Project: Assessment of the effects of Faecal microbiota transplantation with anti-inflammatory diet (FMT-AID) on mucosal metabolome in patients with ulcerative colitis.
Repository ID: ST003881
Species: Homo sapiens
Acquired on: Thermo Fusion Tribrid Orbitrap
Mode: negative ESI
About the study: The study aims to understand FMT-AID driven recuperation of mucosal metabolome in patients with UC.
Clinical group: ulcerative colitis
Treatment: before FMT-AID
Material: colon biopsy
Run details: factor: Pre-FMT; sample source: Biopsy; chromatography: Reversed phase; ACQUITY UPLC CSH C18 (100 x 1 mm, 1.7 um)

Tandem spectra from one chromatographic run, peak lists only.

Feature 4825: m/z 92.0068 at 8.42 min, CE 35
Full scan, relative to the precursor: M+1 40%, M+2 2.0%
| m/z | rel. int. |
|---|---|
| 54.224 | 100 |

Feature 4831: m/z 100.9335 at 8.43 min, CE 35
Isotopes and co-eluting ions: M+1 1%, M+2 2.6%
| m/z | rel. int. |
|---|---|
| 100.933 | 100 |
| 83.931 | 29 |
| 57.034 | 22 |
| 83.014 | 21 |
| 60.927 | 19 |
| 67.071 | 17 |

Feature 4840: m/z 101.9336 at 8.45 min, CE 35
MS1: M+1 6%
| m/z | rel. int. |
|---|---|
| 84.108 | 100 |
| 52.114 | 98 |
| 52.091 | 97 |
| 61.643 | 96 |
| 53.700 | 93 |
| 99.017 | 90 |
| 58.980 | 81 |

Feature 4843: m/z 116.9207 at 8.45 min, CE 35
| m/z | rel. int. |
|---|---|
| 99.926 | 100 |
| 73.029 | 5 |
| 71.050 | 3 |
| 100.926 | 2 |

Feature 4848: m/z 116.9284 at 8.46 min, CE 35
| m/z | rel. int. |
|---|---|
| 99.926 | 100 |
| 116.928 | 85 |
| 73.029 | 5 |
| 100.926 | 3 |
| 71.050 | 3 |

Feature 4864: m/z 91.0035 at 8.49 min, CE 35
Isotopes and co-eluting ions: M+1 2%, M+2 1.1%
| m/z | rel. int. |
|---|---|
| 51.101 | 100 |
| 55.856 | 94 |
| 54.007 | 93 |
| 52.835 | 89 |

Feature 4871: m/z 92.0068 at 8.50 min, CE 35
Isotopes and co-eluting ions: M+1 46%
| m/z | rel. int. |
|---|---|
| 60.205 | 100 |
| 59.143 | 92 |
| 62.214 | 92 |
| 81.500 | 91 |
| 59.577 | 82 |
| 70.182 | 78 |

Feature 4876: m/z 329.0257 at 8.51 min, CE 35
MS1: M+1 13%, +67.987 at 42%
| m/z | rel. int. |
|---|---|
| 102.933 | 100 |
| 193.050 | 80 |
| 146.923 | 45 |
| 100.933 | 34 |
| 261.038 | 19 |
| 262.924 | 16 |
| 64.060 | 16 |
| 91.032 | 16 |
| 296.102 | 15 |
| 53.025 | 15 |
| 135.135 | 14 |
| 168.792 | 14 |

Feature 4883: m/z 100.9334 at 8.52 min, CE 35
| m/z | rel. int. |
|---|---|
| 100.933 | 100 |
| 83.931 | 64 |
| 57.034 | 20 |

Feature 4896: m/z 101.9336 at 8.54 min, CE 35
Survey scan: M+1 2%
| m/z | rel. int. |
|---|---|
| 100.068 | 100 |
| 86.014 | 90 |
| 86.050 | 81 |

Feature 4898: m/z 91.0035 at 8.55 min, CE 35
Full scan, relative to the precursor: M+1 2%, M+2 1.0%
| m/z | rel. int. |
|---|---|
| 68.612 | 100 |
| 82.242 | 97 |
| 64.580 | 97 |
| 51.686 | 92 |

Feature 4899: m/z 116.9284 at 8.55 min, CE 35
| m/z | rel. int. |
|---|---|
| 99.926 | 100 |
| 116.928 | 87 |
| 73.029 | 6 |
| 100.926 | 4 |
| 71.050 | 2 |

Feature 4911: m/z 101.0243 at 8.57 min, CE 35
| m/z | rel. int. |
|---|---|
| 83.931 | 100 |
| 57.034 | 46 |
| 97.907 | 39 |
| 73.915 | 31 |
| 79.900 | 31 |

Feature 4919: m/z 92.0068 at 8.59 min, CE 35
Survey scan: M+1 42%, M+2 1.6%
| m/z | rel. int. |
|---|---|
| 58.795 | 100 |
| 72.004 | 87 |

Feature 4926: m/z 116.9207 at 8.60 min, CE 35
| m/z | rel. int. |
|---|---|
| 99.926 | 100 |
| 73.029 | 6 |
| 100.926 | 3 |

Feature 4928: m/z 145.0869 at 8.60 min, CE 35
| m/z | rel. int. |
|---|---|
| 100.933 | 100 |
| 99.926 | 10 |
| 99.081 | 4 |
| 101.933 | 4 |
| 83.931 | 3 |
| 115.921 | 2 |

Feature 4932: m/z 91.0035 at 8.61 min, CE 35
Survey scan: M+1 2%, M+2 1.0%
| m/z | rel. int. |
|---|---|
| 78.888 | 100 |
| 55.942 | 99 |
| 57.818 | 96 |
| 68.406 | 88 |

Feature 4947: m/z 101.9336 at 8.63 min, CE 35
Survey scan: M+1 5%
| m/z | rel. int. |
|---|---|
| 57.026 | 100 |
| 64.377 | 96 |
| 58.854 | 88 |
| 50.241 | 86 |
| 64.814 | 81 |

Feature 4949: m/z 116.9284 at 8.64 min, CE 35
| m/z | rel. int. |
|---|---|
| 99.926 | 100 |
| 116.928 | 80 |
| 73.029 | 5 |
| 100.926 | 3 |
| 71.050 | 2 |

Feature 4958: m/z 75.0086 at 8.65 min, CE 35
| m/z | rel. int. |
|---|---|
| 75.009 | 100 |
| 63.271 | 11 |

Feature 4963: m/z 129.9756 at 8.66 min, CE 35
| m/z | rel. int. |
|---|---|
| 61.988 | 100 |
| 100.933 | 12 |
| 88.040 | 5 |
| 98.939 | 3 |

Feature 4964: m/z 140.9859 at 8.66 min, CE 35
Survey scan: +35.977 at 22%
| m/z | rel. int. |
|---|---|
| 76.970 | 100 |
| 134.055 | 89 |
| 53.952 | 74 |
| 51.036 | 66 |

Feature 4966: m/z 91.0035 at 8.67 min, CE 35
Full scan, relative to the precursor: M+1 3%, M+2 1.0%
| m/z | rel. int. |
|---|---|
| 55.973 | 100 |
| 58.180 | 99 |
| 85.740 | 97 |
| 76.814 | 95 |
| 85.934 | 90 |
| 54.865 | 89 |
| 88.370 | 88 |
| 86.225 | 81 |

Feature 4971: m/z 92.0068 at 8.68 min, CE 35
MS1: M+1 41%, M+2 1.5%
| m/z | rel. int. |
|---|---|
| 81.946 | 100 |
| 55.421 | 80 |
| 80.702 | 75 |

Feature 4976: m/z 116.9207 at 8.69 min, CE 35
| m/z | rel. int. |
|---|---|
| 99.926 | 100 |
| 73.029 | 6 |
| 100.926 | 3 |

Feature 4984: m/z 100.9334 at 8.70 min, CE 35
| m/z | rel. int. |
|---|---|
| 100.933 | 100 |
| 83.931 | 48 |
| 73.978 | 17 |

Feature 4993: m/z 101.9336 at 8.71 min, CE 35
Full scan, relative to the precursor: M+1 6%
| m/z | rel. int. |
|---|---|
| 59.588 | 100 |
| 89.886 | 94 |
| 56.558 | 90 |
| 79.642 | 89 |
| 90.309 | 88 |
| 95.513 | 88 |
| 84.700 | 86 |
| 85.686 | 84 |
| 63.626 | 80 |

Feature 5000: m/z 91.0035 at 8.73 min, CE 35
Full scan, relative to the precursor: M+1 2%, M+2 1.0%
| m/z | rel. int. |
|---|---|
| 70.192 | 100 |
| 77.861 | 76 |
| 59.015 | 69 |
| 57.990 | 66 |

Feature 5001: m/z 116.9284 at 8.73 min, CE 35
| m/z | rel. int. |
|---|---|
| 99.925 | 100 |
| 116.928 | 85 |
| 73.029 | 5 |
| 100.926 | 4 |

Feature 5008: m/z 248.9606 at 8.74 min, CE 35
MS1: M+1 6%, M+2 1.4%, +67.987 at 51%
| m/z | rel. int. |
|---|---|
| 112.985 | 100 |
| 173.539 | 14 |
| 108.609 | 4 |
| 79.957 | 4 |
| 228.715 | 4 |
| 50.302 | 4 |
| 227.642 | 3 |
| 67.734 | 3 |
| 166.041 | 3 |
| 109.607 | 3 |
| 83.169 | 3 |
| 51.559 | 3 |
| 50.183 | 3 |

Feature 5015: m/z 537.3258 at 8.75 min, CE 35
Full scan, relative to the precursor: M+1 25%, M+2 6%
| m/z | rel. int. |
|---|---|
| 537.326 | 100 |
| 96.960 | 12 |
| 149.980 | 10 |
| 149.989 | 8 |
| 149.997 | 7 |
| 149.972 | 7 |
| 149.965 | 7 |
| 150.006 | 5 |
| 507.752 | 4 |
| 150.013 | 4 |
| 273.168 | 4 |
| 130.135 | 4 |
| 55.993 | 3 |

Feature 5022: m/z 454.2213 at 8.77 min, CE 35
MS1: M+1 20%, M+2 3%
| m/z | rel. int. |
|---|---|
| 181.027 | 100 |
| 151.016 | 68 |
| 62.964 | 16 |
| 96.960 | 11 |
| 112.985 | 4 |
| 160.842 | 4 |
| 81.033 | 3 |
| 174.014 | 3 |
| 434.027 | 3 |
| 81.967 | 3 |

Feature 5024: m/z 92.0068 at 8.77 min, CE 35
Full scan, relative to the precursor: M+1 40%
| m/z | rel. int. |
|---|---|
| 62.289 | 100 |
| 59.013 | 92 |
| 66.933 | 91 |
| 84.811 | 86 |

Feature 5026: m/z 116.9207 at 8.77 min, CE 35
| m/z | rel. int. |
|---|---|
| 99.925 | 100 |
| 73.029 | 5 |
| 100.926 | 3 |

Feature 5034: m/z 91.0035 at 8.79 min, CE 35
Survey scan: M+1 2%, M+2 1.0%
| m/z | rel. int. |
|---|---|
| 51.543 | 100 |
| 76.613 | 94 |
| 56.448 | 94 |
| 69.048 | 92 |
| 53.414 | 90 |
| 80.551 | 89 |
| 53.012 | 85 |

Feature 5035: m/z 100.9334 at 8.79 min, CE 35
| m/z | rel. int. |
|---|---|
| 100.933 | 100 |
| 83.931 | 58 |
| 79.107 | 25 |
| 72.943 | 24 |

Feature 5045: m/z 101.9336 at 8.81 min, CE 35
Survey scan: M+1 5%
| m/z | rel. int. |
|---|---|
| 68.109 | 100 |
| 89.982 | 90 |
| 74.396 | 83 |
| 66.799 | 81 |
| 57.079 | 78 |
| 87.178 | 74 |
| 88.724 | 69 |

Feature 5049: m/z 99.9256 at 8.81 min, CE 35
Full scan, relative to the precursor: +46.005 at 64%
| m/z | rel. int. |
|---|---|
| 99.926 | 100 |
| 74.554 | 51 |
| 71.867 | 51 |
| 59.706 | 49 |
| 61.536 | 47 |
| 69.499 | 46 |
| 81.432 | 43 |
| 82.085 | 41 |

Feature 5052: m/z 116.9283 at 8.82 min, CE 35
| m/z | rel. int. |
|---|---|
| 99.925 | 100 |
| 116.928 | 83 |
| 73.029 | 6 |
| 100.926 | 3 |
| 71.050 | 2 |

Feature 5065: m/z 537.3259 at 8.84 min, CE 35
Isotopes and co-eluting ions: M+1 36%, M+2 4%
| m/z | rel. int. |
|---|---|
| 537.326 | 100 |
| 96.960 | 12 |
| 60.954 | 4 |
| 229.077 | 4 |
| 180.173 | 4 |
| 405.192 | 3 |
| 128.960 | 3 |
| 187.056 | 3 |

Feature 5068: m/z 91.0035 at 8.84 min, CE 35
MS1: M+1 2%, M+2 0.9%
| m/z | rel. int. |
|---|---|
| 51.148 | 100 |
| 76.229 | 97 |
| 58.482 | 96 |

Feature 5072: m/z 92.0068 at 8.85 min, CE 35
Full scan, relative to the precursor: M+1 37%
| m/z | rel. int. |
|---|---|
| 78.037 | 100 |
| 88.683 | 85 |

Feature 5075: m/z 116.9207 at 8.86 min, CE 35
| m/z | rel. int. |
|---|---|
| 99.926 | 100 |
| 100.926 | 4 |
| 73.029 | 3 |

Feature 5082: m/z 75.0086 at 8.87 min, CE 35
| m/z | rel. int. |
|---|---|
| 75.008 | 100 |
| 54.571 | 14 |
| 56.419 | 14 |
| 52.821 | 13 |
| 50.091 | 12 |

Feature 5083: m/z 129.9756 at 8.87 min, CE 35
| m/z | rel. int. |
|---|---|
| 61.988 | 100 |
| 100.933 | 16 |
| 88.040 | 5 |
| 98.939 | 3 |

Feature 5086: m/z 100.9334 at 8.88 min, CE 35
| m/z | rel. int. |
|---|---|
| 100.933 | 100 |
| 83.931 | 35 |
| 93.008 | 16 |
| 99.014 | 15 |

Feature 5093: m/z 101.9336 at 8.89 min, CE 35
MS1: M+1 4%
| m/z | rel. int. |
|---|---|
| 80.793 | 100 |
| 74.387 | 83 |
| 85.685 | 77 |
| 60.193 | 77 |
| 72.406 | 77 |

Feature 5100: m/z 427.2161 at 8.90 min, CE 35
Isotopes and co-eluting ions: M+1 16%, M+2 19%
| m/z | rel. int. |
|---|---|
| 427.215 | 100 |
| 96.960 | 61 |
| 149.982 | 12 |
| 149.991 | 12 |
| 149.999 | 10 |
| 149.958 | 8 |
| 149.974 | 8 |
| 149.966 | 6 |
| 275.108 | 6 |
| 319.818 | 6 |
| 183.849 | 6 |
| 93.884 | 6 |
| 113.884 | 5 |
| 261.890 | 5 |

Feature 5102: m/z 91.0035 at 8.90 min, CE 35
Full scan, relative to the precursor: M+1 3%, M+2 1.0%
| m/z | rel. int. |
|---|---|
| 73.065 | 100 |
| 60.074 | 97 |
| 82.950 | 97 |
| 65.962 | 89 |

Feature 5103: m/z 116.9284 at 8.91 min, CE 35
| m/z | rel. int. |
|---|---|
| 99.925 | 100 |
| 116.928 | 88 |
| 73.029 | 5 |
| 100.926 | 4 |
| 71.050 | 3 |

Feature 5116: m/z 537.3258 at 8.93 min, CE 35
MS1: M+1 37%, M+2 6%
| m/z | rel. int. |
|---|---|
| 537.325 | 100 |
| 96.960 | 11 |
| 112.985 | 3 |
| 118.948 | 3 |
| 366.330 | 3 |
| 180.900 | 3 |
| 181.074 | 3 |
| 96.956 | 3 |
| 96.947 | 2 |

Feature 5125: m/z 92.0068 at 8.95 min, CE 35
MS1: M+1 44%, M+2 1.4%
| m/z | rel. int. |
|---|---|
| 73.352 | 100 |
| 58.537 | 95 |
| 56.490 | 94 |
| 53.893 | 84 |
| 69.496 | 83 |
| 87.172 | 83 |
| 64.783 | 81 |
| 79.758 | 80 |
| 79.151 | 79 |

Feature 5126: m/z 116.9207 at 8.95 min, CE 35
| m/z | rel. int. |
|---|---|
| 99.926 | 100 |
| 73.029 | 6 |
| 100.926 | 4 |

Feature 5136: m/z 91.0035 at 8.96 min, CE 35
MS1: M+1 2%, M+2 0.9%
| m/z | rel. int. |
|---|---|
| 75.984 | 100 |
| 73.149 | 81 |
| 55.290 | 76 |

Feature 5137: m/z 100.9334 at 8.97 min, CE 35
| m/z | rel. int. |
|---|---|
| 100.933 | 100 |
| 83.931 | 46 |
| 53.068 | 11 |

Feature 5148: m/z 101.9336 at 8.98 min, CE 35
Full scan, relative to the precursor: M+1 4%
| m/z | rel. int. |
|---|---|
| 57.034 | 100 |
| 97.923 | 82 |
| 88.872 | 78 |

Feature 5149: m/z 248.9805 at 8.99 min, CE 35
| m/z | rel. int. |
|---|---|
| 112.985 | 100 |
| 68.995 | 20 |
| 114.944 | 3 |
| 92.920 | 2 |
| 162.178 | 2 |
| 232.040 | 2 |
| 116.973 | 2 |

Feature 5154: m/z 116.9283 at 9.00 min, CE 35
| m/z | rel. int. |
|---|---|
| 99.926 | 100 |
| 116.928 | 83 |
| 73.029 | 5 |
| 100.926 | 4 |
| 71.050 | 2 |

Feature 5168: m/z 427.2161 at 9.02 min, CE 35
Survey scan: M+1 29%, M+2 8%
| m/z | rel. int. |
|---|---|
| 427.215 | 100 |
| 96.960 | 38 |
| 62.964 | 6 |
| 149.983 | 6 |
| 149.999 | 6 |
| 149.991 | 6 |
| 149.975 | 6 |
| 149.967 | 5 |
| 100.934 | 4 |
| 288.903 | 3 |
| 210.032 | 3 |
| 186.957 | 3 |
| 137.160 | 3 |
| 69.018 | 3 |

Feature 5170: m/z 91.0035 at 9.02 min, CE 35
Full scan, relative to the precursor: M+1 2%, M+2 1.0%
| m/z | rel. int. |
|---|---|
| 55.582 | 100 |
| 53.104 | 91 |
| 84.029 | 90 |

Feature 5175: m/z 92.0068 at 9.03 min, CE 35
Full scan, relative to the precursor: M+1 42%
| m/z | rel. int. |
|---|---|
| 50.706 | 100 |
| 52.476 | 98 |
| 78.949 | 89 |
| 80.017 | 86 |
| 79.832 | 76 |

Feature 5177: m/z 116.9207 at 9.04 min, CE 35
| m/z | rel. int. |
|---|---|
| 99.926 | 100 |
| 73.029 | 5 |
| 100.926 | 3 |

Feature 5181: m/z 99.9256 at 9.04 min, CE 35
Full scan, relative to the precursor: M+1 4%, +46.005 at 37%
| m/z | rel. int. |
|---|---|
| 99.926 | 100 |
| 95.126 | 47 |
| 72.252 | 42 |
| 51.101 | 41 |
| 77.592 | 40 |

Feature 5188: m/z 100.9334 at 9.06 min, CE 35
| m/z | rel. int. |
|---|---|
| 100.933 | 100 |
| 83.931 | 37 |
| 52.605 | 12 |
| 89.236 | 11 |

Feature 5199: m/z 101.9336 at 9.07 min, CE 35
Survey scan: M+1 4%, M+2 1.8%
| m/z | rel. int. |
|---|---|
| 85.734 | 100 |
| 91.756 | 92 |
| 64.589 | 89 |
| 64.028 | 88 |
| 73.484 | 85 |
| 64.837 | 82 |
| 51.521 | 80 |

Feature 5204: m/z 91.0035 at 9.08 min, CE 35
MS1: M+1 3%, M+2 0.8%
| m/z | rel. int. |
|---|---|
| 58.389 | 100 |
| 55.111 | 99 |
| 55.943 | 99 |
| 86.448 | 98 |
| 53.017 | 92 |
| 73.065 | 89 |
| 78.717 | 89 |
| 76.727 | 89 |
| 66.641 | 86 |
| 54.682 | 86 |
| 58.350 | 75 |

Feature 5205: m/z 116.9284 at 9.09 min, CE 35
| m/z | rel. int. |
|---|---|
| 99.926 | 100 |
| 116.928 | 79 |
| 73.029 | 4 |
| 100.926 | 4 |

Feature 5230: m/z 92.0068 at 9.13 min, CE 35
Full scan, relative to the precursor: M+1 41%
| m/z | rel. int. |
|---|---|
| 56.174 | 100 |
| 90.283 | 97 |
| 72.554 | 95 |
| 60.635 | 93 |
| 58.368 | 80 |

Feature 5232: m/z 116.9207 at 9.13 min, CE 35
| m/z | rel. int. |
|---|---|
| 99.926 | 100 |
| 100.926 | 4 |
| 73.029 | 4 |

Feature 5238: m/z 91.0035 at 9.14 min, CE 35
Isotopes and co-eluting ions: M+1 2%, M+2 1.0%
| m/z | rel. int. |
|---|---|
| 71.302 | 100 |
| 73.622 | 93 |
| 66.003 | 90 |
| 80.316 | 90 |
| 74.200 | 90 |
| 67.572 | 86 |
| 53.172 | 85 |
| 84.779 | 81 |

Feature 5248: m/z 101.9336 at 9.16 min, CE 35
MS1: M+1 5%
| m/z | rel. int. |
|---|---|
| 99.925 | 100 |
| 83.931 | 99 |
| 94.681 | 74 |
| 89.650 | 72 |
| 66.215 | 72 |
| 93.611 | 67 |
| 68.688 | 64 |
| 79.710 | 64 |
| 78.711 | 63 |
| 72.251 | 63 |

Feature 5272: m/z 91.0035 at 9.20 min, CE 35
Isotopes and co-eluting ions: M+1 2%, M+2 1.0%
| m/z | rel. int. |
|---|---|
| 74.436 | 100 |
| 56.792 | 98 |
| 56.580 | 92 |
| 74.194 | 85 |
| 73.102 | 82 |
| 56.875 | 82 |

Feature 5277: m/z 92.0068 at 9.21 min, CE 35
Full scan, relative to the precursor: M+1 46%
| m/z | rel. int. |
|---|---|
| 83.850 | 100 |
| 64.752 | 95 |
| 74.228 | 81 |

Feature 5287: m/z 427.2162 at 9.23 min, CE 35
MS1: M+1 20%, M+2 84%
| m/z | rel. int. |
|---|---|
| 427.215 | 100 |
| 96.960 | 39 |
| 149.987 | 6 |
| 149.978 | 5 |
| 62.964 | 5 |
| 61.988 | 5 |
| 149.994 | 4 |
| 79.957 | 4 |
| 150.003 | 4 |
| 149.969 | 3 |
| 130.084 | 3 |
| 156.204 | 3 |
| 291.055 | 3 |
| 69.083 | 3 |

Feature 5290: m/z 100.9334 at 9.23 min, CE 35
| m/z | rel. int. |
|---|---|
| 100.933 | 100 |
| 83.931 | 46 |
| 78.083 | 12 |
| 57.960 | 12 |

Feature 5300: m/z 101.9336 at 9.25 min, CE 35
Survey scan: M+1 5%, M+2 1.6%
| m/z | rel. int. |
|---|---|
| 90.389 | 100 |
| 86.843 | 91 |
| 61.534 | 88 |
| 67.312 | 86 |

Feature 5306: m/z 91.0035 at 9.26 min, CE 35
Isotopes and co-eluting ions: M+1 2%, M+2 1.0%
| m/z | rel. int. |
|---|---|
| 80.885 | 100 |
| 52.175 | 98 |
| 68.357 | 98 |
| 74.136 | 96 |
| 73.023 | 94 |
| 55.981 | 94 |
| 58.345 | 81 |

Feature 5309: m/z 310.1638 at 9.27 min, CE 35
| m/z | rel. int. |
|---|---|
| 264.158 | 100 |
| 242.176 | 78 |
| 174.956 | 47 |
| 146.961 | 33 |
| 181.160 | 21 |
| 183.012 | 18 |
| 225.150 | 16 |
| 244.131 | 8 |
| 96.960 | 5 |
| 184.020 | 4 |
| 246.147 | 4 |
| 224.165 | 4 |
| 243.160 | 3 |
| 266.211 | 3 |

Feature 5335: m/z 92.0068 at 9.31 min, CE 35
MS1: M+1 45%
| m/z | rel. int. |
|---|---|
| 67.985 | 100 |
| 58.957 | 80 |
| 83.104 | 78 |
| 59.991 | 75 |
| 70.020 | 74 |
| 64.040 | 71 |

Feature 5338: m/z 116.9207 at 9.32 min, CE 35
| m/z | rel. int. |
|---|---|
| 99.925 | 100 |
| 100.925 | 5 |
| 73.029 | 5 |
| 71.050 | 3 |

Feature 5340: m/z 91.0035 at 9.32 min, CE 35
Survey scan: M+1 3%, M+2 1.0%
| m/z | rel. int. |
|---|---|
| 65.234 | 100 |
| 56.849 | 97 |
| 58.262 | 96 |
| 81.974 | 93 |
| 53.728 | 91 |
| 58.448 | 90 |
| 84.315 | 89 |
| 60.950 | 83 |
| 56.041 | 81 |

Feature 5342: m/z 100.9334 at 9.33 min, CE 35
| m/z | rel. int. |
|---|---|
| 100.933 | 100 |
| 83.931 | 40 |
| 54.046 | 12 |
| 86.963 | 11 |
| 56.015 | 11 |

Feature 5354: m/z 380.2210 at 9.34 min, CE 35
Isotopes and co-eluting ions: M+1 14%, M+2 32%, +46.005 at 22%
| m/z | rel. int. |
|---|---|
| 312.171 | 100 |
| 96.960 | 89 |
| 324.783 | 73 |
| 157.968 | 71 |
| 329.058 | 64 |
| 327.234 | 56 |
| 331.173 | 53 |
| 156.941 | 52 |

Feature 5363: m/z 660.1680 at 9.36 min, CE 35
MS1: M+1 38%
| m/z | rel. int. |
|---|---|
| 570.172 | 100 |
| 511.159 | 18 |
| 526.182 | 9 |
| 571.175 | 3 |
| 602.161 | 3 |
| 510.150 | 2 |

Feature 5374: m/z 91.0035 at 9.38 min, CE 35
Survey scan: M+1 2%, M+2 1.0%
| m/z | rel. int. |
|---|---|
| 87.759 | 100 |
| 71.268 | 99 |
| 53.658 | 97 |

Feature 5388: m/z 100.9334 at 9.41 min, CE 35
| m/z | rel. int. |
|---|---|
| 100.933 | 100 |
| 83.931 | 29 |
| 59.695 | 10 |
| 95.634 | 10 |
| 73.636 | 9 |
| 56.601 | 9 |

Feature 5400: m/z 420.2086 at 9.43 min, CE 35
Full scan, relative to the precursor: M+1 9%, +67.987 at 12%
| m/z | rel. int. |
|---|---|
| 374.245 | 100 |

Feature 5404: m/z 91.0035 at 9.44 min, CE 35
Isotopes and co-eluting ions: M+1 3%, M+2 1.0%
| m/z | rel. int. |
|---|---|
| 55.216 | 100 |
| 60.950 | 96 |
| 50.986 | 95 |

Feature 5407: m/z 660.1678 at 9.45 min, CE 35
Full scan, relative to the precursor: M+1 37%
| m/z | rel. int. |
|---|---|
| 570.172 | 100 |
| 511.159 | 16 |
| 526.181 | 8 |
| 325.185 | 5 |
| 525.175 | 3 |
| 571.175 | 3 |
| 285.207 | 3 |
| 602.162 | 3 |
| 510.150 | 2 |

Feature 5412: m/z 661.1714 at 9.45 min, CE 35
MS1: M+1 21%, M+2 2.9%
| m/z | rel. int. |
|---|---|
| 571.175 | 100 |
| 512.161 | 26 |
| 570.171 | 16 |
| 527.187 | 10 |
| 285.207 | 7 |
| 478.213 | 5 |
| 349.337 | 5 |
| 542.345 | 4 |
| 107.121 | 4 |
| 617.617 | 4 |
| 345.040 | 4 |
| 148.825 | 3 |

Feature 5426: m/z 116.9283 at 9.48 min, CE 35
| m/z | rel. int. |
|---|---|
| 99.926 | 100 |
| 116.928 | 82 |
| 100.926 | 5 |
| 73.029 | 4 |
